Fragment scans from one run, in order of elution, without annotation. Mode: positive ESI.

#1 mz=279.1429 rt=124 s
136.081;100 116.075;34 91.059;22 100.081;17 118.091;17 120.087;12 119.054;12 123.085;8 70.071;7 164.988;7 84.085;7 149.018;7 137.085;6 72.088;4

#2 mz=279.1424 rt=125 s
136.081;100 100.081;42 116.075;31 118.090;29 91.059;18 119.055;16 123.083;16 70.072;15 137.084;12 160.080;7 82.073;6 129.108;6 249.031;6 84.088;5

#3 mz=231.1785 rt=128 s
86.102;100 72.088;38 132.108;13 84.087;8 69.075;6 87.108;6 116.079;6 118.926;6 159.094;5

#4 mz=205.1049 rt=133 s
118.070;100 146.065;90 143.077;48 144.085;47 132.085;30 142.070;25 115.059;22 130.070;21 170.065;17 159.096;16 117.063;15 188.075;13 91.060;9 119.072;6 147.068;6 155.065;6 145.088;4 160.079;4

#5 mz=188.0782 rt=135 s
118.070;100 143.077;91 115.059;45 146.064;33 142.070;31 144.085;29 117.063;16 91.059;16 170.065;10 119.074;6 116.063;6 155.064;5 128.060;2 147.067;2 160.081;2

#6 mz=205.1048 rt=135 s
118.070;100 146.064;98 143.077;51 144.085;46 132.086;28 142.070;24 170.064;21 115.059;18 159.096;17 130.070;16 188.075;16 117.064;12 91.060;7 147.068;6 155.065;5 119.073;4 160.080;4 145.088;3

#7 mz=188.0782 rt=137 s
118.070;100 143.077;76 115.059;39 146.065;31 142.070;30 144.084;26 91.060;22 117.063;20 170.064;11 116.065;11 119.072;6 155.064;6 128.053;4 140.054;3 141.060;2 160.081;2

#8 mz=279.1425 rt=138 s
136.081;100 116.076;26 100.082;24 118.091;23 91.059;20 119.054;18 120.086;11 123.084;10 70.071;9 137.082;8 118.070;5 84.086;5 82.071;4 233.162;4 72.086;3 110.076;3 107.053;3 164.987;2

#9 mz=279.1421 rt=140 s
136.080;100 100.081;29 116.076;25 118.091;18 91.060;17 119.054;16 123.084;12 137.082;9 120.086;8 118.073;6 70.070;5 110.077;3 130.071;3 147.050;3 84.087;3 134.069;3 186.098;3 107.055;2

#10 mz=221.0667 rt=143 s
186.095;100 185.086;72 108.073;70 221.063;27 107.066;27 187.096;10 84.086;9 169.068;9 110.075;8 219.109;4

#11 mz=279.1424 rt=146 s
136.080;100 116.075;24 119.054;21 91.060;17 137.084;8 70.072;7 120.085;3 110.075;3 147.050;2

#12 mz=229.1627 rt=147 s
116.076;100 86.102;70 70.073;20 110.075;12 72.085;9 84.088;6 87.107;6 69.073;5 156.080;5 108.091;5 123.051;4

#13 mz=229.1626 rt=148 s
116.075;100 86.102;72 70.071;36 84.085;14 69.077;10 72.087;8 110.076;8 117.077;5 112.088;5 136.081;4 120.085;4 87.106;4 130.093;4 164.032;3 94.071;3 175.122;3 182.120;3

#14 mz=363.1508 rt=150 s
304.095;100 278.116;37 260.104;26 305.099;18 86.039;15 223.157;8 86.102;8 84.085;6 279.120;5 110.076;5 219.081;5 111.061;5 148.043;5 141.070;4 129.109;4 167.113;4 185.174;4 232.107;3

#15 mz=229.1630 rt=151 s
116.075;100 86.102;74 70.071;33 84.086;6 69.076;5 117.078;4 110.076;3 175.125;3 87.106;3

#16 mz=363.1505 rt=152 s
304.096;100 260.105;34 278.116;33 305.099;13 86.040;13 110.076;7 150.058;6 223.158;6 232.113;6 178.139;6 279.117;6 111.061;4 167.112;4 261.106;4 144.085;4 86.101;3 205.103;3 219.081;3

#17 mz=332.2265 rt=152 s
86.102;100 185.169;44 159.096;40 72.088;30 84.086;20 144.083;15 132.085;14 129.108;12 70.072;9 84.052;8 170.068;7 169.098;7 98.065;7 136.080;6 247.140;6 155.089;6 233.155;6 110.074;6

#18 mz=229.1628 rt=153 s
116.076;100 86.102;62 70.072;32 69.075;4 117.079;4 84.087;4 149.064;3 110.075;3 163.078;2

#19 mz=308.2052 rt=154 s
137.111;100 264.211;56 266.190;43 221.169;35 84.086;34 129.107;25 100.082;22 130.090;16 72.088;14 262.194;14 290.189;12 220.181;12 136.082;12 120.084;11 156.079;10 101.086;9 138.119;9 265.211;9

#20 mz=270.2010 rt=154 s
211.148;100 183.152;67 116.076;21 129.106;20 270.198;17 141.105;17 138.132;15 84.087;13 98.066;13 166.123;13 212.153;11 110.076;10 70.071;9 72.087;9 86.102;8 136.080;8 113.111;7 149.077;6

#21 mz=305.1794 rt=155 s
100.081;100 137.112;34 146.085;32 86.102;19 264.211;18 129.107;17 125.066;16 132.106;15 84.086;15 110.076;12 85.034;11 145.102;10 245.132;10 266.189;10 82.069;9 130.090;8 221.167;8 120.084;8

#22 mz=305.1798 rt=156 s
100.081;100 137.112;36 146.086;35 86.102;23 264.211;16 132.107;15 221.169;15 125.065;14 145.102;14 84.087;13 110.076;13 85.035;13 245.132;12 130.092;10 266.189;10 262.196;9 129.108;8 115.081;8

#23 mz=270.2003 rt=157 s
211.147;100 183.153;81 98.064;17 113.111;14 129.106;14 84.086;14 212.153;10 166.128;10 86.102;9 120.084;9 138.133;9 141.106;9 184.157;8 253.168;7 110.075;7 136.080;7 140.076;5 134.100;5

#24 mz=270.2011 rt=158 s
211.148;100 183.154;69 98.065;37 270.198;17 140.075;15 120.085;15 129.109;15 137.065;15 141.107;15 110.074;13 224.133;10 138.069;10 86.103;10 113.113;9 184.157;9 212.151;9 138.131;8 70.072;7

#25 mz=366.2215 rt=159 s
110.075;100 223.159;76 178.138;52 252.077;36 144.086;35 251.154;21 209.142;20 120.086;20 162.082;15 164.121;13 217.103;11 348.195;10 188.062;10 130.092;10 84.087;10 237.139;9 136.075;9 142.051;9

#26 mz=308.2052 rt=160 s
137.112;100 264.211;58 221.169;36 266.190;31 262.194;18 100.081;11 84.087;11 220.184;10 265.213;10 110.075;9 86.102;8 138.116;8 222.174;8 205.173;7 165.058;6 222.199;6 130.091;6 129.108;6

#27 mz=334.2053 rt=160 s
130.091;100 175.112;42 102.060;27 86.103;25 173.095;23 233.153;23 132.107;21 157.103;19 136.079;19 112.081;18 84.050;13 74.066;11 187.148;11 129.107;10 110.076;8 197.133;8 155.088;8 232.113;7

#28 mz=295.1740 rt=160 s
136.067;100 86.102;39 120.085;18 129.107;12 84.088;11 130.091;11 70.071;9 123.048;7 110.074;7 165.060;6 107.054;5 147.118;5 147.049;5 164.102;4 152.080;4 182.084;4 190.145;4 187.118;4

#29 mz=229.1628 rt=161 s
116.076;100 86.102;46 70.072;31 72.087;17 117.078;4 149.065;3 84.086;2

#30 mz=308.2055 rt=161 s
137.112;100 264.210;76 221.169;44 266.190;37 262.196;18 220.186;14 265.215;11 138.115;10 222.200;8 222.171;7 290.190;6 84.086;6 205.174;6 150.120;6 267.191;5 110.075;5 86.103;5 246.200;5

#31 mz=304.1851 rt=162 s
125.064;100 100.080;87 85.034;77 137.112;74 86.103;51 264.210;48 143.074;44 84.087;36 144.106;32 221.169;28 115.080;27 227.097;25 129.107;23 266.190;23 97.069;21 116.074;19 110.077;19 113.076;19

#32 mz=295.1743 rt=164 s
136.066;100 120.085;17 164.097;13 86.102;5 84.087;4 84.050;4 129.106;4 103.059;3 166.092;3 130.091;2 110.076;2

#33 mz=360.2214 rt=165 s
86.102;100 227.143;68 203.106;49 140.076;45 110.076;33 199.185;24 132.107;19 133.036;18 129.107;18 84.050;17 197.131;17 243.137;15 102.096;14 247.134;14 158.085;13 84.087;12 168.072;11 235.087;11

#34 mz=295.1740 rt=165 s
136.067;100 120.086;58 164.098;16 86.102;12 84.050;10 166.090;8 84.087;8 103.059;5 130.088;5 129.107;5 293.192;5 162.059;5 121.088;4 232.097;4 147.120;4 186.095;4 165.061;4 293.151;3

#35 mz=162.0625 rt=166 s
116.054;100 162.059;57 144.049;52 89.044;39 134.064;35 107.054;13 106.070;9 133.056;8 117.059;7 145.050;5 105.049;4 143.040;3 117.040;3 146.066;3 90.038;2 79.061;2 116.027;2 100.026;2

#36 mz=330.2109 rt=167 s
162.060;100 282.032;45 208.065;24 264.021;21 238.043;13 256.053;12 300.043;12 254.037;12 220.030;10 163.062;9 202.021;8 282.185;7 236.028;7 246.011;7 110.076;6 144.049;6 218.015;5 70.071;5

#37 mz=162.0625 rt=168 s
116.054;100 144.049;67 162.059;55 134.065;39 89.045;35 107.055;10 117.059;8 133.058;8 145.054;6 105.049;6 106.070;5 91.060;4 117.037;3 154.044;3 90.044;3 135.068;3

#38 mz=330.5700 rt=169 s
162.059;100 282.032;41 208.064;17 264.022;16 238.043;12 256.053;11 163.063;11 300.042;10 220.032;9 202.022;8 254.036;7 246.012;6 236.028;6 84.087;6 210.048;5 268.194;5 228.060;4 134.064;4

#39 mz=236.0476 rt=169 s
162.060;100 161.051;35 178.054;16 133.058;13 202.022;10 84.086;9 116.056;9 144.049;9 220.035;8 134.064;8 176.075;7 164.074;7 148.043;7 163.065;6 120.084;6 146.064;5 210.047;5 160.079;5

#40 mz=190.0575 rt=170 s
162.059;100 144.049;71 116.055;56 134.064;40 92.055;11 148.044;9 133.056;8 107.053;8 145.054;7 89.041;7 115.060;7 106.072;7 163.061;6 146.065;4 170.063;4 117.062;4 142.070;4 143.043;3

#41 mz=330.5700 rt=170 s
162.059;100 282.031;37 208.065;21 264.021;16 238.042;13 256.053;12 163.063;10 220.032;10 300.042;9 254.037;9 246.010;7 268.193;6 202.020;6 236.025;5 210.048;4 130.091;4 84.087;4 187.147;4

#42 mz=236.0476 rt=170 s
162.059;100 161.051;17 220.032;16 144.049;15 134.065;15 163.063;11 164.075;9 146.064;9 178.053;8 202.020;8 210.047;7 120.085;7 133.057;7 233.989;7 84.086;6 116.055;5 218.014;5 110.077;4

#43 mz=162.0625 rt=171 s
116.054;100 144.049;53 162.059;46 89.044;44 134.064;29 107.054;15 117.060;8 133.057;7 106.070;7 105.050;5 145.054;4 79.060;4 91.060;4 90.044;3 135.067;2 154.045;2 95.055;2

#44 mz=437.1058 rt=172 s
230.046;100 162.059;38 282.031;24 208.064;17 231.049;12 264.021;9 163.062;5 300.042;5 246.011;4 158.101;4 231.117;3 283.035;3 256.051;3 209.067;3 190.054;2

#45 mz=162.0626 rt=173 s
116.054;100 144.050;61 162.059;46 89.044;42 134.064;36 107.054;12 117.059;10 133.056;8 106.070;6 145.053;5 105.049;5 79.060;3 90.044;3 95.055;3 135.068;2 91.060;2 77.045;2 154.044;2

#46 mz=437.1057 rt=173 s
230.046;100 162.060;47 282.032;26 208.065;20 231.050;14 264.022;11 163.062;5 231.117;5 158.101;4 300.042;4 246.011;4 283.034;3 209.068;3 214.089;3 256.051;3 190.055;3 265.023;2

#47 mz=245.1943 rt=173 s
162.060;100 86.103;60 220.033;17 238.042;17 144.050;12 202.022;11 192.036;11 134.064;11 236.026;10 210.048;10 116.054;10 84.087;9 228.058;8 164.074;7 218.017;7 146.064;6 129.108;6 200.007;6

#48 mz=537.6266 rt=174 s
208.064;100 162.059;88 453.063;62 282.032;49 471.073;25 264.021;20 454.066;19 440.256;15 294.221;13 163.063;10 190.052;9 328.187;9 187.149;9 300.042;8 116.076;8 209.066;8 215.144;8 147.047;7

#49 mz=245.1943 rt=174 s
86.102;100 162.059;42 84.086;13 238.042;9 220.032;8 155.123;7 87.105;6 236.026;6 144.048;6 202.022;5 210.048;5 69.077;5 129.106;4 192.038;4 116.056;4 228.058;4 134.064;4 132.105;4

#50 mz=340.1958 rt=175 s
147.060;100 121.081;29 322.178;18 163.092;10 162.059;8 148.063;7 119.066;6 86.103;6 110.076;6 278.153;6 84.086;5 120.083;5 147.095;4 136.080;4 94.069;4 132.106;3 209.133;3 145.080;3

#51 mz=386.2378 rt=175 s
110.076;100 340.226;83 156.081;51 341.227;17 162.059;9 384.219;9 129.106;9 95.065;9 111.078;8 342.240;8 112.090;7 136.080;6 338.212;6 84.087;5 86.102;5 229.157;4 173.098;4 343.245;4

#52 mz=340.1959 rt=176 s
147.060;100 121.081;31 322.179;17 119.065;11 163.091;11 148.063;9 147.096;6 120.086;6 145.082;5 110.076;5 162.060;5 181.101;5 84.087;5 86.101;5 92.054;4 323.184;4 278.155;4 94.071;3

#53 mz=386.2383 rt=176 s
110.076;100 340.226;77 156.082;55 136.081;24 162.061;21 384.215;16 120.087;15 129.105;15 341.227;12 223.185;10 112.092;10 130.090;10 338.205;10 229.159;10 84.087;10 164.077;10 229.139;9 111.078;8

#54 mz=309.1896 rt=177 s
206.121;100 107.054;59 292.159;55 151.092;29 110.076;27 162.061;24 129.107;24 86.103;24 116.075;23 137.112;22 84.088;21 136.081;19 133.081;18 264.207;18 130.092;16 307.203;16 266.187;15 221.171;15

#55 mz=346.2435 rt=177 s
86.102;100 129.106;43 72.088;36 171.153;31 120.086;30 329.118;29 84.087;28 141.108;27 130.091;27 185.095;20 162.060;19 110.077;18 156.084;18 116.076;17 147.118;16 136.080;16 199.184;14 262.143;14

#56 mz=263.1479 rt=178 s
120.086;100 116.076;21 177.061;11 145.033;10 103.059;9 121.089;7 221.059;5 70.072;5 91.060;4 247.075;4 72.086;3 170.065;3 149.065;3 117.039;2 110.076;2 175.092;2 203.086;2 203.049;2

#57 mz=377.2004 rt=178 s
218.105;100 120.085;94 136.081;50 130.055;49 117.059;36 116.074;30 200.096;29 86.103;25 129.107;24 234.125;22 188.097;20 219.108;18 170.086;18 156.082;17 72.087;17 84.049;16 70.072;15 147.116;13

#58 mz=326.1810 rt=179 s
280.169;100 110.077;24 116.076;24 86.102;20 185.168;16 281.172;13 84.086;8 265.157;8 129.106;7 147.118;7 262.159;6 253.160;6 70.070;6 183.153;5 120.087;5 156.082;5 130.092;5 136.081;4

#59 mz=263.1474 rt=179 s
120.086;100 116.076;22 103.059;13 121.089;7 70.072;6 72.087;5 177.068;4 221.059;4 203.048;3 91.059;2

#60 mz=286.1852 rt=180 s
143.123;100 86.102;95 116.075;81 129.107;54 110.076;20 214.101;17 70.072;13 84.088;10 144.126;10 159.098;10 132.105;10 156.083;10 72.087;9 147.118;7 130.091;7 103.059;6 185.103;6 112.083;6

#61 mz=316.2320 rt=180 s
277.134;100 259.123;40 302.128;38 231.080;31 86.102;18 284.119;17 173.134;16 110.075;16 72.087;16 171.153;11 233.141;11 150.060;10 114.096;10 116.075;9 132.049;9 129.108;8 187.091;8 136.081;8

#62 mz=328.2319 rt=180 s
86.102;100 116.076;90 280.168;63 120.086;56 185.169;55 110.076;35 72.087;25 187.148;22 84.086;16 129.107;15 156.081;11 215.146;11 136.081;10 326.177;10 130.092;9 146.066;8 121.088;8 70.069;8

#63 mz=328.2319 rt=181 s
120.085;100 116.076;62 86.102;51 185.170;46 132.050;41 280.169;27 110.075;24 244.111;20 136.080;19 84.088;17 70.072;16 72.086;15 105.061;14 121.090;13 187.148;11 129.108;10 156.082;9 173.133;8

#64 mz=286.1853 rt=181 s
86.103;100 143.123;96 116.076;78 129.107;58 214.103;25 70.072;25 156.085;25 120.085;22 72.088;21 84.087;19 159.096;17 130.071;16 110.075;15 229.102;14 147.118;14 171.096;10 128.110;9 130.093;8

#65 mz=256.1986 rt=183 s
238.184;100 220.173;53 239.188;9 221.180;6 124.117;6 96.087;5 122.102;5 180.142;4 94.070;4 84.085;3 110.077;3 120.087;3 70.072;3 108.086;3 110.101;3 218.156;3 192.179;3 202.162;3

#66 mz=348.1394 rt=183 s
330.123;100 132.049;44 244.111;37 248.144;25 129.107;17 331.127;14 329.116;13 86.103;12 176.075;10 155.085;8 133.054;7 130.091;7 313.100;6 84.087;6 105.064;5 146.065;5 187.133;5 150.061;5

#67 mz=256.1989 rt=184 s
238.184;100 220.174;65 239.187;11 221.177;8 108.086;5 96.086;4 122.102;4 124.118;4 110.102;4 192.178;4 94.070;4 218.159;3 198.153;3 107.091;3 84.087;3 93.075;3 237.109;3 120.085;3

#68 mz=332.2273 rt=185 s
132.049;100 173.133;95 330.123;43 244.112;38 105.062;22 128.112;22 216.117;12 101.076;11 133.055;10 129.108;9 72.087;9 187.149;7 313.098;7 137.052;7 110.075;6 74.067;6 84.087;6 245.115;6

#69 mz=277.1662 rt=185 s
118.074;100 70.071;44 120.085;33 84.087;28 216.163;25 129.107;21 155.124;13 110.077;12 146.067;10 120.066;10 130.071;10 198.155;9 190.153;9 136.080;9 86.101;9 130.090;8 275.177;8 91.060;7

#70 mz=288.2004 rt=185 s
129.107;100 72.087;31 86.102;19 170.101;16 143.123;14 116.075;8 130.110;7 168.087;7 110.076;6 84.086;6 216.107;5 210.096;5 132.106;4 157.100;4 171.105;4 180.085;3 167.079;3 136.080;3

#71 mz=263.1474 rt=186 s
120.086;100 116.076;26 103.060;12 121.090;7 70.072;6 190.055;3

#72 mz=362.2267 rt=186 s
165.097;100 95.091;83 239.132;82 137.101;61 85.034;54 139.080;49 109.107;36 183.108;23 110.076;22 120.086;21 155.110;20 84.087;19 86.101;17 144.106;17 129.107;16 229.113;15 330.127;15 197.086;14

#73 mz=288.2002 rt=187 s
129.108;100 170.101;73 86.103;38 72.087;30 180.085;23 216.106;22 143.123;20 168.086;19 130.129;17 156.085;15 84.086;15 132.107;14 112.118;13 110.077;13 171.103;10 226.088;9 146.067;9 210.094;9

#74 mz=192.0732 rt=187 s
146.065;100 128.054;58 132.049;9 118.070;8 147.068;7 129.055;5 91.060;2

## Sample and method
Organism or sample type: Mus musculus
Mass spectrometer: impact
Sample: method: LC-MS C18 positive ESI, maXis Impact; material: feces; treatment: Trypanosoma cruzi infection (CL+Luc); health: Chagas disease (infected); latitude and longitude as deposited: 32.84 N, 117.26 W; infection phase: post; extract: 50% methanol; time: day 24 post-infection
Keywords: Chagas, fecal, Trypanosoma cruzi
